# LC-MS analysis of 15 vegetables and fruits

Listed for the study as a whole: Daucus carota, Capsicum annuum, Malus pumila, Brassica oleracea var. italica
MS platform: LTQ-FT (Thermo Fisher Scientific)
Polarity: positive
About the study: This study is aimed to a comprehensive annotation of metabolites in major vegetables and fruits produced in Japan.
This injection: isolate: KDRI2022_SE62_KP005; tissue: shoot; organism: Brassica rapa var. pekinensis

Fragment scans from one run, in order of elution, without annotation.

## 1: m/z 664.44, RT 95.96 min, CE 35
<peaks>
- {608.30, 100}
- {607.26, 79}
- {552.23, 40}
- {646.64, 32}
- {551.22, 22}
- {645.45, 10}
- {423.39, 7}
- {599.69, 5}
- {628.32, 5}
- {647.35, 5}
- {496.26, 4}
- {629.51, 4}
- {632.58, 3}
</peaks>

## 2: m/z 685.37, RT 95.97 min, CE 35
<peaks>
- {430.04, 100}
- {429.01, 75}
- {342.01, 47}
- {341.01, 42}
- {356.13, 17}
- {355.01, 11}
- {625.41, 10}
- {281.05, 5}
- {325.02, 5}
- {267.13, 5}
- {358.25, 4}
- {326.03, 4}
- {611.23, 4}
- {642.74, 4}
- {251.08, 3}
- {359.01, 3}
- {639.20, 3}
</peaks>

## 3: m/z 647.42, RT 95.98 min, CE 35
<peaks>
- {629.87, 100}
- {612.42, 82}
- {594.24, 45}
- {595.27, 45}
- {573.48, 37}
- {592.45, 37}
- {630.65, 33}
- {473.95, 31}
- {423.46, 30}
- {599.58, 30}
- {301.09, 30}
- {230.60, 28}
- {591.34, 26}
- {369.31, 24}
- {366.27, 23}
- {387.34, 20}
- {613.59, 19}
- {265.22, 18}
</peaks>

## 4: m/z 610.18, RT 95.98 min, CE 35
<peaks>
- {355.11, 100}
- {267.02, 22}
- {281.07, 9}
- {370.97, 5}
- {220.99, 4}
- {284.80, 3}
</peaks>

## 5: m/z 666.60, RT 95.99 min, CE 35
<peaks>
- {525.26, 100}
- {647.97, 86}
- {648.80, 84}
- {649.54, 69}
- {553.47, 55}
- {309.21, 42}
- {631.25, 40}
- {393.04, 35}
- {610.40, 34}
- {489.67, 32}
- {507.74, 29}
- {518.46, 28}
- {405.50, 27}
- {305.06, 25}
- {609.50, 25}
- {635.66, 24}
- {629.87, 23}
- {634.38, 23}
</peaks>

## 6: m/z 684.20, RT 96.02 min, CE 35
<peaks>
- {429.07, 100}
- {341.06, 53}
- {355.14, 16}
- {325.08, 7}
- {358.71, 5}
- {267.02, 4}
- {281.15, 3}
- {444.99, 3}
</peaks>

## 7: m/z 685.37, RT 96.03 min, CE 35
<peaks>
- {430.03, 100}
- {428.98, 49}
- {342.09, 37}
- {340.98, 33}
- {354.94, 13}
- {356.04, 11}
- {625.47, 8}
- {267.00, 5}
- {667.58, 5}
- {626.52, 4}
- {221.07, 4}
- {325.04, 4}
- {639.07, 4}
- {326.11, 3}
- {267.98, 3}
</peaks>

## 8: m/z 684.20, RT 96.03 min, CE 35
<peaks>
- {430.02, 100}
- {428.99, 81}
- {430.98, 69}
- {340.96, 44}
- {342.04, 37}
- {343.05, 29}
- {357.13, 15}
- {355.07, 13}
- {356.14, 13}
- {324.97, 8}
- {251.05, 8}
- {280.87, 7}
- {358.77, 7}
- {267.11, 6}
- {327.19, 5}
- {325.96, 4}
- {667.30, 4}
- {221.15, 4}
</peaks>

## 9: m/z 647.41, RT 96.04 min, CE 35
<peaks>
- {630.06, 100}
- {474.37, 37}
- {631.17, 33}
- {574.66, 28}
- {405.29, 21}
- {592.00, 19}
- {550.07, 19}
- {604.55, 18}
- {468.21, 17}
- {439.33, 17}
- {601.30, 15}
- {368.23, 15}
- {338.07, 13}
- {544.39, 13}
- {243.06, 12}
- {594.56, 11}
- {586.55, 11}
- {407.30, 10}
</peaks>

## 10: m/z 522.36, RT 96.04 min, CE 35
<peaks>
- {506.37, 100}
- {184.01, 24}
- {505.61, 16}
- {185.01, 8}
- {504.49, 6}
- {186.06, 4}
</peaks>

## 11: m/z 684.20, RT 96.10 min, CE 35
<peaks>
- {429.03, 100}
- {341.00, 52}
- {355.08, 15}
- {325.03, 7}
- {358.69, 5}
- {267.05, 4}
- {281.07, 4}
</peaks>

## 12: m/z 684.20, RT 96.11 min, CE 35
<peaks>
- {428.97, 100}
- {340.98, 59}
- {429.97, 56}
- {355.03, 23}
- {342.08, 22}
- {355.99, 8}
- {325.05, 7}
- {267.10, 5}
- {250.87, 5}
- {358.48, 5}
- {625.52, 4}
- {444.96, 4}
- {281.09, 3}
</peaks>

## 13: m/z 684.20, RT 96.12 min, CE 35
<peaks>
- {431.05, 100}
- {429.99, 85}
- {428.95, 78}
- {341.01, 55}
- {342.10, 36}
- {343.11, 33}
- {355.15, 21}
- {357.11, 18}
- {356.08, 14}
- {267.03, 10}
- {626.39, 7}
- {325.02, 6}
- {281.08, 6}
- {639.57, 6}
- {327.03, 5}
- {251.03, 5}
- {268.99, 4}
- {358.56, 4}
</peaks>

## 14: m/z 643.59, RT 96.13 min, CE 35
<peaks>
- {335.37, 100}
- {580.24, 45}
- {625.48, 33}
- {336.42, 18}
- {583.38, 17}
- {295.26, 15}
- {608.26, 14}
- {585.59, 12}
- {372.19, 11}
- {593.53, 11}
- {389.19, 9}
- {626.26, 8}
- {308.42, 8}
- {391.23, 8}
- {606.87, 8}
- {615.34, 7}
- {393.29, 7}
- {523.17, 6}
</peaks>

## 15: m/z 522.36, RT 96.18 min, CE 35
<peaks>
- {505.38, 100}
- {504.39, 74}
- {183.97, 54}
- {185.06, 7}
</peaks>

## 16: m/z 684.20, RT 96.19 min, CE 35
<peaks>
- {428.97, 100}
- {341.10, 55}
- {355.00, 18}
- {325.07, 8}
- {358.66, 6}
- {267.02, 5}
- {625.40, 3}
</peaks>

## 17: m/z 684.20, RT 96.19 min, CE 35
<peaks>
- {428.99, 100}
- {430.01, 52}
- {340.97, 51}
- {342.05, 23}
- {355.00, 19}
- {356.08, 11}
- {625.44, 7}
- {325.07, 5}
- {266.91, 5}
- {250.97, 5}
- {281.10, 4}
</peaks>

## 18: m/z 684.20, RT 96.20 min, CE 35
<peaks>
- {431.09, 100}
- {429.93, 97}
- {428.92, 77}
- {341.03, 49}
- {343.15, 47}
- {342.04, 42}
- {355.14, 23}
- {356.22, 17}
- {357.00, 13}
- {626.38, 9}
- {358.55, 8}
- {667.40, 7}
- {325.97, 6}
- {250.83, 6}
- {221.06, 6}
- {359.69, 5}
- {325.06, 5}
- {326.98, 5}
</peaks>

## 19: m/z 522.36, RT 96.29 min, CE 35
<peaks>
- {504.36, 100}
- {183.99, 30}
</peaks>

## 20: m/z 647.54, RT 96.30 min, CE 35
<peaks>
- {367.30, 100}
- {629.59, 58}
- {261.28, 47}
- {573.41, 46}
- {317.34, 44}
- {369.28, 24}
- {243.30, 24}
- {591.51, 14}
- {611.47, 13}
- {321.15, 11}
- {351.18, 7}
- {349.29, 7}
- {271.21, 7}
- {311.16, 5}
- {628.78, 5}
- {410.25, 4}
- {293.29, 4}
- {423.52, 4}
</peaks>

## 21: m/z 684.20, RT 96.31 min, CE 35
<peaks>
- {428.97, 100}
- {430.08, 81}
- {341.02, 56}
- {342.00, 30}
- {355.03, 27}
- {356.12, 12}
- {325.03, 12}
- {267.06, 7}
- {326.04, 6}
- {625.34, 5}
- {250.93, 5}
- {359.18, 3}
- {358.43, 3}
</peaks>

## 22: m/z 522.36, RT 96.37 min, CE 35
<peaks>
- {504.36, 100}
- {183.99, 34}
</peaks>

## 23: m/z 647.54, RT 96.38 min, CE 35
<peaks>
- {367.32, 100}
- {629.53, 75}
- {573.45, 54}
- {317.30, 42}
- {261.19, 41}
- {369.28, 27}
- {243.26, 26}
- {591.24, 24}
- {611.54, 20}
- {395.19, 16}
- {321.41, 12}
- {351.36, 7}
- {323.13, 6}
- {319.27, 5}
- {299.36, 5}
- {311.29, 4}
- {281.17, 4}
- {275.39, 4}
</peaks>

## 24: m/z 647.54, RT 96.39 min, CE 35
<peaks>
- {630.57, 100}
- {368.26, 75}
- {367.21, 75}
- {574.61, 70}
- {317.27, 54}
- {261.21, 47}
- {318.26, 32}
- {573.82, 28}
- {629.76, 24}
- {612.70, 21}
- {262.21, 20}
- {592.45, 17}
- {369.28, 15}
- {370.17, 14}
- {591.74, 14}
- {352.26, 11}
- {612.01, 10}
- {604.59, 10}
</peaks>

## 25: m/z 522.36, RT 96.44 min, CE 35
<peaks>
- {504.40, 100}
- {184.08, 35}
</peaks>

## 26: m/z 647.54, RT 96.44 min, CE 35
<peaks>
- {367.29, 100}
- {629.60, 99}
- {573.55, 84}
- {261.18, 47}
- {317.36, 45}
- {369.33, 27}
- {591.34, 25}
- {243.27, 23}
- {611.55, 21}
- {395.37, 17}
- {339.29, 9}
- {351.16, 8}
- {299.35, 8}
- {359.43, 7}
- {377.35, 7}
- {605.17, 6}
- {587.44, 5}
- {497.68, 5}
</peaks>

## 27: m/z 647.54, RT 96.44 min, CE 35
<peaks>
- {630.49, 100}
- {574.49, 68}
- {368.32, 63}
- {261.26, 33}
- {367.23, 30}
- {317.30, 24}
- {318.30, 20}
- {262.29, 19}
- {369.35, 15}
- {592.62, 12}
- {612.53, 12}
- {243.15, 12}
- {370.24, 10}
- {629.38, 10}
- {312.15, 9}
- {244.28, 8}
- {595.17, 6}
- {299.17, 6}
</peaks>

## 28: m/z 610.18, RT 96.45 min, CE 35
<peaks>
- {355.08, 100}
- {267.00, 21}
- {281.11, 10}
- {221.01, 8}
- {370.97, 5}
</peaks>

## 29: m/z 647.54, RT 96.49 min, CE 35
<peaks>
- {630.53, 100}
- {574.61, 67}
- {368.35, 57}
- {367.17, 57}
- {573.50, 46}
- {592.10, 44}
- {262.14, 41}
- {261.20, 39}
- {317.29, 27}
- {351.08, 26}
- {629.59, 24}
- {612.40, 22}
- {318.32, 21}
- {602.67, 21}
- {322.18, 20}
- {243.21, 18}
- {370.30, 16}
- {369.35, 14}
</peaks>

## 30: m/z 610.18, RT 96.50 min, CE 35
<peaks>
- {355.02, 100}
- {266.97, 19}
- {281.07, 11}
- {221.07, 4}
- {371.04, 4}
</peaks>

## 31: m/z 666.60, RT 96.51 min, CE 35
<peaks>
- {648.45, 100}
- {610.64, 87}
- {649.34, 85}
- {336.30, 76}
- {574.51, 69}
- {630.79, 66}
- {525.24, 57}
- {371.68, 54}
- {396.92, 51}
- {597.55, 48}
- {578.28, 48}
- {620.33, 46}
- {553.92, 42}
- {577.36, 41}
- {436.21, 40}
- {437.28, 39}
- {595.63, 39}
- {308.12, 38}
</peaks>

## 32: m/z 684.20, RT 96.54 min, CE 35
<peaks>
- {428.98, 100}
- {340.98, 60}
- {355.11, 22}
- {325.09, 6}
- {358.70, 6}
- {266.98, 6}
- {250.93, 4}
- {281.14, 4}
</peaks>

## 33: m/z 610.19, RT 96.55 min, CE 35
<peaks>
- {355.01, 100}
- {266.95, 18}
- {280.99, 12}
- {220.96, 6}
- {370.95, 4}
</peaks>

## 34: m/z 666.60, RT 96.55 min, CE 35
<peaks>
- {648.48, 100}
- {311.27, 45}
- {475.27, 44}
- {610.34, 36}
- {599.75, 26}
- {607.93, 23}
- {525.43, 20}
- {490.92, 18}
- {339.87, 17}
- {554.59, 16}
- {635.13, 16}
- {318.31, 13}
- {617.80, 12}
- {581.58, 12}
- {199.34, 11}
- {592.44, 10}
- {580.34, 10}
- {413.83, 10}
</peaks>

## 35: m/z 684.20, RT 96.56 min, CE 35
<peaks>
- {429.06, 100}
- {431.00, 91}
- {430.10, 86}
- {340.99, 55}
- {342.06, 43}
- {343.02, 41}
- {355.04, 20}
- {356.19, 18}
- {357.15, 15}
- {626.41, 8}
- {325.17, 8}
- {267.12, 7}
- {250.94, 6}
- {221.04, 6}
- {359.89, 6}
- {327.08, 5}
- {667.52, 5}
- {269.06, 4}
</peaks>

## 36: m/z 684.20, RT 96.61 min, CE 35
<peaks>
- {428.99, 100}
- {340.99, 57}
- {355.07, 19}
- {325.08, 6}
- {266.98, 4}
- {221.00, 4}
- {358.85, 3}
</peaks>

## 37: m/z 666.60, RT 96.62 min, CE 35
<peaks>
- {648.24, 100}
- {311.46, 35}
- {434.55, 34}
- {609.96, 28}
- {393.35, 23}
- {621.06, 19}
- {496.46, 18}
- {579.09, 18}
- {441.38, 17}
- {630.52, 17}
- {649.33, 16}
- {631.31, 16}
- {620.29, 14}
- {550.42, 14}
- {634.18, 13}
- {525.57, 13}
- {635.28, 12}
- {617.29, 12}
</peaks>

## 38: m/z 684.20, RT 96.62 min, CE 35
<peaks>
- {430.15, 100}
- {430.96, 89}
- {429.07, 79}
- {341.01, 54}
- {341.98, 38}
- {343.05, 38}
- {357.13, 18}
- {356.20, 16}
- {355.07, 11}
- {327.06, 9}
- {626.46, 7}
- {267.09, 6}
- {251.04, 6}
- {358.69, 5}
- {325.03, 5}
- {283.08, 5}
- {360.50, 5}
- {281.07, 5}
</peaks>

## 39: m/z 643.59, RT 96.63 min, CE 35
<peaks>
- {335.56, 100}
- {625.19, 53}
- {625.84, 28}
- {336.38, 20}
- {594.26, 15}
- {356.08, 15}
- {587.50, 14}
- {437.03, 12}
- {389.11, 12}
- {418.97, 10}
- {281.06, 10}
- {425.14, 10}
- {361.45, 10}
- {585.93, 10}
- {583.49, 10}
- {582.65, 9}
- {599.59, 9}
- {480.35, 9}
</peaks>

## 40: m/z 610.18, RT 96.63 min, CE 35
<peaks>
- {356.03, 100}
- {355.11, 71}
- {267.04, 23}
- {268.06, 14}
- {282.07, 10}
- {281.07, 8}
- {593.40, 7}
- {221.01, 7}
- {371.93, 6}
- {370.91, 6}
- {575.05, 3}
- {577.80, 3}
- {555.38, 3}
</peaks>

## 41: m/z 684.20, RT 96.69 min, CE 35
<peaks>
- {428.98, 100}
- {340.99, 54}
- {355.03, 19}
- {325.05, 7}
- {267.06, 4}
- {445.01, 4}
- {358.80, 3}
</peaks>

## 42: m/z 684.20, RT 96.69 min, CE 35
<peaks>
- {428.94, 100}
- {430.00, 71}
- {341.01, 54}
- {342.09, 30}
- {355.01, 18}
- {356.13, 13}
- {625.35, 8}
- {325.01, 7}
- {267.06, 6}
- {250.80, 6}
- {444.86, 5}
- {359.56, 4}
- {281.14, 4}
- {221.05, 4}
- {358.62, 3}
- {666.53, 3}
</peaks>

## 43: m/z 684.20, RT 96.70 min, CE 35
<peaks>
- {431.05, 100}
- {429.97, 75}
- {428.96, 64}
- {341.00, 49}
- {342.99, 41}
- {342.01, 34}
- {354.99, 21}
- {357.14, 14}
- {356.07, 12}
- {358.72, 7}
- {325.16, 6}
- {267.03, 6}
- {326.13, 6}
- {327.07, 6}
- {359.69, 5}
- {668.59, 4}
- {251.01, 4}
- {221.13, 4}
</peaks>

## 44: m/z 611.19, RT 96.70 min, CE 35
<peaks>
- {356.03, 100}
- {355.08, 85}
- {267.01, 21}
- {268.07, 16}
- {281.10, 13}
- {593.48, 7}
- {282.12, 7}
- {578.09, 6}
- {221.02, 5}
- {371.12, 4}
- {371.92, 4}
- {592.39, 3}
</peaks>

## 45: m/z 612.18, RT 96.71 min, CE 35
<peaks>
- {357.03, 100}
- {355.04, 59}
- {356.01, 39}
- {269.04, 17}
- {266.91, 15}
- {268.02, 7}
- {220.89, 7}
- {280.95, 6}
- {283.03, 6}
- {372.99, 6}
- {370.93, 4}
- {371.93, 4}
- {593.50, 4}
- {417.01, 4}
- {222.96, 4}
- {578.91, 3}
</peaks>

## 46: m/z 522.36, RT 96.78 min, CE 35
<peaks>
- {504.38, 100}
- {183.97, 35}
</peaks>

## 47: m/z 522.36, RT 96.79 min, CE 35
<peaks>
- {505.39, 100}
- {183.99, 32}
- {504.40, 14}
- {184.98, 8}
</peaks>

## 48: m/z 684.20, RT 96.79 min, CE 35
<peaks>
- {428.99, 100}
- {430.05, 71}
- {341.00, 53}
- {342.01, 30}
- {355.05, 21}
- {356.10, 10}
- {358.43, 7}
- {325.02, 6}
- {625.47, 6}
- {267.06, 6}
- {221.12, 4}
- {250.92, 4}
- {281.21, 4}
- {326.08, 4}
- {359.57, 4}
- {445.14, 4}
</peaks>

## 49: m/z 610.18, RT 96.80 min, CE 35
<peaks>
- {356.08, 100}
- {355.09, 96}
- {267.03, 21}
- {267.98, 17}
- {281.04, 10}
- {282.16, 9}
- {577.78, 4}
- {220.96, 4}
- {593.15, 4}
- {555.42, 4}
- {372.00, 4}
- {415.12, 4}
- {592.35, 3}
- {371.09, 3}
</peaks>

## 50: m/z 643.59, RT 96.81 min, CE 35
<peaks>
- {335.36, 100}
- {625.29, 60}
- {336.50, 47}
- {626.41, 36}
- {372.16, 24}
- {544.94, 23}
- {607.47, 23}
- {540.85, 22}
- {517.60, 16}
- {596.89, 15}
- {611.59, 15}
- {546.20, 15}
- {553.54, 13}
- {462.00, 13}
- {431.27, 12}
- {354.72, 12}
- {306.05, 11}
- {337.20, 11}
</peaks>

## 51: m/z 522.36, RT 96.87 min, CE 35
<peaks>
- {504.38, 100}
- {183.97, 35}
</peaks>

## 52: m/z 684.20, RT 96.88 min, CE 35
<peaks>
- {429.00, 100}
- {429.99, 88}
- {340.96, 53}
- {341.95, 38}
- {355.07, 20}
- {356.12, 10}
- {625.43, 7}
- {325.12, 6}
- {250.92, 5}
- {358.41, 5}
- {267.02, 4}
- {666.44, 4}
- {221.11, 4}
- {446.01, 3}
- {359.20, 3}
- {281.02, 3}
- {326.06, 3}
</peaks>

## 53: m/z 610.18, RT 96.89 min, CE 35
<peaks>
- {357.09, 100}
- {355.02, 49}
- {355.98, 38}
- {269.09, 20}
- {266.94, 13}
- {283.09, 11}
- {267.96, 6}
- {578.97, 6}
- {281.07, 5}
- {221.07, 5}
- {282.16, 5}
- {593.46, 4}
- {491.00, 4}
- {594.33, 4}
- {372.95, 3}
</peaks>

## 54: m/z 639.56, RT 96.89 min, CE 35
<peaks>
- {621.33, 100}
- {389.17, 47}
- {579.32, 25}
- {387.18, 22}
- {406.85, 21}
- {611.47, 20}
- {622.36, 15}
- {369.25, 10}
- {371.19, 10}
- {580.30, 6}
- {563.31, 6}
- {607.23, 5}
- {449.26, 3}
- {561.39, 3}
- {581.48, 3}
- {624.47, 3}
- {597.52, 3}
</peaks>

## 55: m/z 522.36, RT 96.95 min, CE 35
<peaks>
- {504.35, 100}
- {183.99, 34}
</peaks>

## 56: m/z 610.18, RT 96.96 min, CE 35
<peaks>
- {355.02, 100}
- {266.94, 19}
- {281.10, 11}
- {221.03, 6}
- {371.01, 4}
- {415.00, 4}
- {576.88, 4}
</peaks>

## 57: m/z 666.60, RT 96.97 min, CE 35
<peaks>
- {648.55, 100}
- {649.32, 65}
- {610.34, 57}
- {617.73, 47}
- {554.26, 36}
- {333.04, 25}
- {443.49, 24}
- {632.51, 23}
- {431.57, 20}
- {357.18, 19}
- {599.67, 19}
- {395.32, 18}
- {564.21, 18}
- {621.21, 17}
- {407.65, 15}
- {411.98, 14}
- {619.88, 14}
- {451.85, 14}
</peaks>

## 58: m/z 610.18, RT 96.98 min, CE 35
<peaks>
- {357.11, 100}
- {355.02, 64}
- {356.05, 41}
- {269.08, 18}
- {267.07, 14}
- {281.04, 11}
- {283.15, 8}
- {220.82, 6}
- {578.99, 5}
- {281.99, 5}
- {223.00, 5}
- {267.89, 4}
- {372.95, 4}
- {370.82, 4}
- {417.08, 4}
- {266.42, 3}
- {284.80, 3}
</peaks>

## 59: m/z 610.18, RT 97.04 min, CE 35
<peaks>
- {355.03, 100}
- {266.95, 19}
- {281.03, 10}
- {221.13, 5}
- {370.94, 4}
</peaks>

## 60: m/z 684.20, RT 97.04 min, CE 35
<peaks>
- {429.05, 100}
- {340.99, 51}
- {355.02, 17}
- {325.07, 7}
- {358.60, 5}
- {266.95, 5}
- {250.96, 3}
</peaks>
